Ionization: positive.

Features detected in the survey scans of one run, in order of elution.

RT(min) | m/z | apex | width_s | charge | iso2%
14.65 | 1141.453 | 3.6e1 | 4 | 1 | -
14.65 | 691.386 | 2.9e1 | 4 | - | -
14.65 | 633.370 | 2.9e1 | 8 | - | -
14.65 | 715.130 | 1.4e1 | 5 | - | -
14.66 | 721.324 | 5.2e1 | 4 | - | -
14.66 | 542.164 | 4.5e1 | 13 | - | -
14.66 | 780.204 | 4.2e1 | 3 | - | -
14.66 | 388.121 | 4.1e1 | 4 | - | -
14.66 | 725.340 | 3.2e1 | 5 | - | -
14.66 | 669.305 | 3.1e1 | 5 | - | -
14.66 | 388.617 | 2.1e1 | 4 | - | -
14.66 | 144.985 | 1.5e1 | 4 | - | -
14.66 | 245.872 | 1.4e1 | 4 | - | -
14.67 | 727.430 | 5.6e1 | 7 | - | -
14.67 | 947.449 | 3.4e1 | 6 | 1 | -
14.67 | 624.279 | 2.3e1 | 6 | - | -
14.67 | 368.114 | 1.7e1 | 4 | - | -
14.68 | 617.373 | 6.4e1 | 6 | 1 | -
14.68 | 615.363 | 4.5e1 | 4 | - | -
14.68 | 433.214 | 4.2e1 | 9 | - | -
14.68 | 383.166 | 3.7e1 | 5 | - | -
14.68 | 497.281 | 3.3e1 | 11 | - | -
14.68 | 354.321 | 3.2e1 | 6 | - | -
14.68 | 536.150 | 2.8e1 | 7 | - | -
14.68 | 687.076 | 2.1e1 | 7 | - | -
14.68 | 291.103 | 1.7e1 | 4 | - | -
14.68 | 524.480 | 1.6e1 | 5 | - | -
14.69 | 101.077 | 2.9e1 | 8 | - | -
14.69 | 384.180 | 2.0e1 | 3 | - | -
14.69 | 1503.600 | 1.8e1 | 2 | - | -
14.69 | 607.138 | 1.7e1 | 5 | - | -
14.69 | 650.614 | 1.6e1 | 7 | - | -
14.69 | 582.200 | 1.5e1 | 3 | - | -
14.70 | 643.077 | 1.9e1 | 6 | - | -
14.70 | 534.474 | 1.8e1 | 7 | - | -
14.71 | 608.566 | 2.7e1 | 6 | - | -
14.71 | 966.476 | 3.6e1 | 6 | - | -
14.71 | 639.072 | 3.1e1 | 5 | - | -
14.71 | 518.438 | 1.5e1 | 11 | - | -
14.72 | 543.156 | 3.7e1 | 19 | - | -
